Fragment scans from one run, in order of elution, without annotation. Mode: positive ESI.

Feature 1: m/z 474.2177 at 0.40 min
# large (20-100%)
132.102
# small (0-20%)
86.099 145.047 133.060 163.064 85.028 91.044 85.042 127.045 129.065 191.041 97.033 132.063 115.040

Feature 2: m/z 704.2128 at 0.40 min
# large (20-100%)
365.105 362.097
# small (0-20%)
163.060 366.110 325.113 353.092 145.049

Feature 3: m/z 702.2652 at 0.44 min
# large (20-100%)
362.096 163.060 353.091 325.112
# small (0-20%)
145.050 365.105 272.065 343.123 363.098 281.069 127.040 263.060 326.115 91.040

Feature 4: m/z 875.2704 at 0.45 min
# large (20-100%)
362.096
# small (0-20%)
533.155 363.100 353.089 533.657 364.091

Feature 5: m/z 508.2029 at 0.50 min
# large (20-100%)
120.081 166.086
# small (0-20%)
365.104 131.053 121.082 149.058

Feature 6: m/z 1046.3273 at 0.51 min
# large (20-100%)
362.097 533.153
# small (0-20%)
365.107 533.653 363.099 163.061 325.115 534.151 343.125

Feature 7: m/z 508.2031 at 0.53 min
# large (20-100%)
120.081 166.086 365.109
# small (0-20%)
167.089 191.035 145.051 279.040 149.062 127.035 362.098

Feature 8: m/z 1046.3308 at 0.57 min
# large (20-100%)
362.098 533.154 365.104 533.656
# small (0-20%)
363.101 534.160 325.114 163.063 366.132

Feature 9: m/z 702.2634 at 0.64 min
# large (20-100%)
362.097 163.061 365.105 145.049
# small (0-20%)
325.112 353.092 281.071 363.094 272.068 344.085 321.047 191.040 127.039 200.042 332.092 279.035 263.061 343.122

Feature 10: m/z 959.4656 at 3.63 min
# large (20-100%)
286.176 183.150 211.145
# small (0-20%)
287.179 858.897 858.415 189.125 190.126 385.242 171.111 788.116 826.388 715.662 184.150 673.319 729.346 788.366 288.182

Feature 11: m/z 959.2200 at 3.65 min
# large (20-100%)
286.176
# small (0-20%)
183.147 211.145 287.175 189.126 858.909 143.116 215.138 763.384 887.937 912.443 763.320 84.046 858.437 386.250 481.762 734.569 859.410 557.367 729.373 171.073 353.117 228.170 723.005 831.376 792.370 346.117 288.190 490.757 175.034 644.008 649.288

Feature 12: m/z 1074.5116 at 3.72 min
# large (20-100%)
286.177
# small (0-20%)
183.154 287.175 211.150 386.248 940.420 785.438 82.947 215.133 979.133 189.122 86.098 587.980 902.723 543.255 1016.153 924.419 702.794 1005.080 1004.383 812.682 711.787 866.691 233.082 1053.292 980.122 1022.032 457.187 936.952 315.147 595.763 806.690 757.950 337.127 692.759 905.505

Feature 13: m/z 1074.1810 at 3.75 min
# large (20-100%)
286.177
# small (0-20%)
183.149 211.144 1074.171 845.723 812.362 189.123 812.715 504.801 776.330 288.191 775.380 287.187 686.407 244.095 513.174 846.074 979.139 936.782 184.151 626.232 813.022 988.427 903.733 189.079 858.819 215.143 579.850 138.060 190.127 187.154 728.910 252.140 899.929 129.066 464.785

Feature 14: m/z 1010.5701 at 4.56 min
# large (20-100%)
280.167 325.188 396.226 197.129 169.133 205.120 622.394 426.234 572.324 862.470 408.223 183.148 509.308 735.474 729.401 211.144 252.107 136.077 230.115 365.204 448.234 572.827 282.181 268.163 297.193 854.417 510.315 666.357 863.471 315.200 456.276 933.509 397.230 566.328 413.734 730.407

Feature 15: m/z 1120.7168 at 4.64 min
# large (20-100%)
226.118 410.242 318.144 367.235 211.144 268.163 566.327 340.164 136.075 183.148 1038.051 453.246 344.197 233.129 473.235 169.098 437.219 465.214 282.185 436.256 578.301 245.127 198.123
# small (0-20%)
411.231 1037.533 115.087 460.222 677.395 872.653 217.133 480.320 683.372 776.468 169.136 975.573 422.230

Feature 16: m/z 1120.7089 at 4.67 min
# large (20-100%)
226.119 211.144 473.241 268.165 410.242 183.148 1038.044 318.144 465.213 340.166 437.218 480.317 1037.545 578.300 169.096 233.128 367.233 566.329 1038.544 245.126 453.248 776.464 411.237 1088.852 344.193 282.180 198.125
# small (0-20%)
677.400 217.132 324.226 872.921 261.124 408.195 683.373 422.238 567.325

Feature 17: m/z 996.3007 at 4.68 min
# large (20-100%)
226.119 183.148 473.238 211.143 367.236 169.099 925.501 217.134 245.129 268.163 198.126 410.239 340.163
# small (0-20%)
566.332 282.182 578.296 115.087 917.486 437.217 579.297 692.383 227.101 136.073 889.569 325.232 120.082 953.713 917.447 600.278 323.134 349.189 233.129 515.762 269.164 465.208 344.195

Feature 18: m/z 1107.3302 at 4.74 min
# large (20-100%)
226.118 410.238 453.243 566.326 340.159 233.127 1071.557 1072.049 473.234 268.162 437.213 183.148 550.299 211.144 227.120 636.303
# small (0-20%)
460.223 1072.561 367.233 917.455 198.127 677.395 974.499 283.127 973.503 324.225 339.242 570.287 245.130 269.172 209.095 897.440 115.088 136.075 282.175 436.250

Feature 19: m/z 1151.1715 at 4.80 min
# large (20-100%)
226.119 211.145 183.150 410.243 473.236 584.306 453.247 566.333 268.162 245.129 367.236 340.163 578.301 889.553 584.806 776.462 344.196 282.180 318.145 217.134 942.502 437.221 261.122 244.165 636.301 682.365 436.252 169.098 465.211 411.241 480.317 324.229 1126.632 136.075 1127.627 523.328

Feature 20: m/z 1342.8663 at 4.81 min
# large (20-100%)
226.120 268.167 584.303 410.234 566.331 261.124 340.168 1167.610 1168.614 244.165 738.910 682.859 465.218 453.250 183.146 437.218 480.315 682.374 367.233 169.100 889.552 578.300 975.565 621.868 473.243 245.128 776.465 1309.654 318.145 584.814 523.321 312.165 578.338 890.550 1309.908 1183.174

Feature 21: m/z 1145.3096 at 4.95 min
# large (20-100%)
226.119 436.254 211.144 323.171 327.168 226.154 470.241 511.284 1060.614 110.074 946.539
# small (0-20%)
198.123 354.176 183.151 598.305 625.375 1143.642 245.130 339.203 452.288 437.255 905.472 666.358 729.404 227.117 944.702 624.367 452.230 834.517 453.296 440.256 424.259 408.254 356.193 938.008 448.236

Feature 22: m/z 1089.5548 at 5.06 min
# large (20-100%)
226.118 211.145 183.148 323.173 436.255 227.119 198.124 453.243
# small (0-20%)
136.076 410.236 624.377 566.330 340.182 197.129 233.128 473.236 327.169 437.222 226.155 598.303 245.127 318.145 340.165 422.235 268.168 110.072 101.070 465.219 325.180 862.472 344.202 677.391 889.548 354.184 511.284 480.324

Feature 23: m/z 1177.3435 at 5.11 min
# large (20-100%)
226.117 341.183 183.150 436.254 136.075 1173.490 624.373 339.200
# small (0-20%)
211.144 578.302 511.285 598.302 1059.613 268.166 946.526 566.328 947.537 453.246 1060.625 470.240 129.102 1173.389 905.483 227.122 327.166 1127.545 159.090 367.231 1143.645 198.124 440.252 1173.337 1173.826 887.475 1172.404 480.317

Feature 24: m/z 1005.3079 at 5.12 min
# large (20-100%)
226.119 183.147 211.143 436.256
# small (0-20%)
453.242 323.170 318.147 198.127 339.204 507.226 110.072 327.168 226.153 470.250 578.296 624.370 354.174 566.323 410.243 129.105 136.074 305.163 324.227 169.133 511.290 242.147 325.182 890.013 268.162 552.327 101.071 245.132 212.147 340.183 233.128 598.296

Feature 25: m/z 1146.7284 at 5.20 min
# large (20-100%)
226.117 436.251 211.144 183.148 511.284 440.252 1143.651 203.123 323.175 624.374 598.304 354.180 280.164 425.251 1059.607 483.302 1144.663
# small (0-20%)
324.172 268.166 1060.630 533.313 197.127 310.212 227.119 625.370 566.324 299.205 788.414 341.182 479.271 209.090 437.253 365.205 697.379 632.373 260.102

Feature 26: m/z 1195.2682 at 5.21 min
# large (20-100%)
226.119 436.253 286.140 399.224 211.144 268.130 183.149 323.170 381.212 624.374 511.287 598.295 327.163 1143.642
# small (0-20%)
354.176 257.122 1059.615 185.092 169.135 862.490 382.218 697.371 157.096 970.047 1144.652 408.261 339.205 453.246 946.556 470.237 426.235 342.185 260.107 198.123 226.153 437.259

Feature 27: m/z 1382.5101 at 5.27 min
# large (20-100%)
1363.739 1364.730 226.119 211.145 410.236 566.334 282.179 1167.598 1284.709 473.244 584.809 268.163 340.160 682.359 889.550 578.307 367.233 776.466 736.357 1168.617 677.404 1365.717 245.129 437.223 579.295 183.148 465.212 460.220 922.510 1143.612 453.246 584.310 217.137 962.470 244.167 480.314

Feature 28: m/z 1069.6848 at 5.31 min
# large (20-100%)
226.120 183.149 327.168 198.124 323.177 436.251 211.145 354.174 640.391 598.301 228.138 295.181 624.371 533.308
# small (0-20%)
257.126 640.874 169.133 379.199 339.206 226.153 326.181 367.235 470.249 753.433 197.127 711.416 507.224 115.087 1060.628 625.378 452.291 205.116 905.486 893.990 397.227 437.279

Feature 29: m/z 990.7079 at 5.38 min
# large (20-100%)
226.118 183.148 211.144 354.177 436.258 323.169
# small (0-20%)
625.372 862.478 422.231 640.881 507.223 470.245 227.121 198.122 339.199 257.126 600.316 440.251 578.310 233.126 640.393 441.261 327.173 511.278 848.476 356.180 598.299 146.093 439.267 484.786 732.345 599.308 893.489 607.322 217.131 409.267

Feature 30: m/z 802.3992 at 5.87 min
# large (20-100%)
337.274 220.038 338.275
# small (0-20%)
556.306 250.044 766.374 466.127 133.103 147.112 115.039 708.455 557.309 604.330 785.513 184.074 354.048

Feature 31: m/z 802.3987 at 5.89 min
# large (20-100%)
337.275 220.033 338.277
# small (0-20%)
437.196 250.046 557.314 337.329 537.014 543.123 342.193 663.364 551.044 474.948 185.086 726.841 735.310 380.960 167.025 578.753 331.687 512.046 653.104 154.936 515.047 766.365 429.461 772.446 159.089 149.124 221.046 401.030 475.817 510.034 680.977 322.176 348.934

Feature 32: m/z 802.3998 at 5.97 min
# large (20-100%)
337.273 556.301 338.277 538.294 557.303 586.319 152.068
# small (0-20%)
539.291 568.302 604.323 220.036 802.393 122.060 170.083 558.307 605.335 151.005 140.070 181.090 308.291 294.070 340.169 219.029 91.062 542.993 562.955 567.908 321.189 478.278 766.364 587.318 169.105 350.144 428.015 613.067 325.185

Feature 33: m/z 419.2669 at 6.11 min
# large (20-100%)
265.132 247.121
# small (0-20%)
229.111 211.100 283.141 266.135 248.126

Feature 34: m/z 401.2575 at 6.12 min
# large (20-100%)
265.132 247.122
# small (0-20%)
211.100 229.111 283.144 248.124 266.136 249.160

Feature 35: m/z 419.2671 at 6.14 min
# large (20-100%)
265.132 247.122
# small (0-20%)
229.113 266.134 211.100 248.126 283.147

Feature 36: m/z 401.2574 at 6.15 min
# large (20-100%)
265.132 247.121 229.111 211.102
# small (0-20%)
283.140 266.134 325.157 288.149 248.125 181.000 174.013 261.021 167.018 373.971 209.003 188.026 268.144 309.173 360.095 280.929 149.016 195.045 292.162 249.160 237.042 250.924 166.057 249.097 362.272 285.139 353.220 118.964 160.932 205.007

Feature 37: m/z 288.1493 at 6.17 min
# large (20-100%)
265.131 247.121 229.111
# small (0-20%)
283.139 246.994 211.107 232.930 148.970 248.126 167.026 117.063 170.998 135.034 209.069 244.202 247.079 266.134 176.066 212.115 267.140 163.012 147.078

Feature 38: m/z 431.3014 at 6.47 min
# large (20-100%)
275.153 223.049 349.187 331.180 167.021 131.000 203.111 294.193 149.014 257.140
# small (0-20%)
293.163 239.132 350.193 185.032 276.158 332.179 95.090 224.053 205.043 257.208 109.103 240.139 279.145 277.155 311.201 171.016 168.024 183.169 212.113 303.713 112.028 244.033 151.017 301.167 121.033 166.096

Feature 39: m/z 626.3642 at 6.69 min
# large (20-100%)
623.034 624.037
# small (0-20%)
339.291 555.327 172.096 234.058 340.292 311.074 136.076 542.006 541.010 337.101 371.098 540.006 109.081 573.331 247.932 410.452 572.334 234.936 216.986 479.775 569.199 416.987 571.823 308.085 382.947 454.209 509.184 554.307 218.108 369.046 408.046 457.219 187.023 478.981

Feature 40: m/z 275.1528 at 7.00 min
# large (20-100%)
275.153 257.146 239.132
# small (0-20%)
240.133 193.073 241.177 258.159 91.056 129.020 273.166 228.136 84.959 175.099 134.987 145.018 187.062 205.035 190.061 146.995 194.944 112.989 163.031 163.114 257.246 143.004 249.121 199.065 212.141

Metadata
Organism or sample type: Homo sapiens
Acquired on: maXis
Run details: material: breast milk; extract: methanol-water (4:1); method: positive ESI, C18 RP-UPLC, maXis Impact, 5 uL injection; clinical group: healthy
Repository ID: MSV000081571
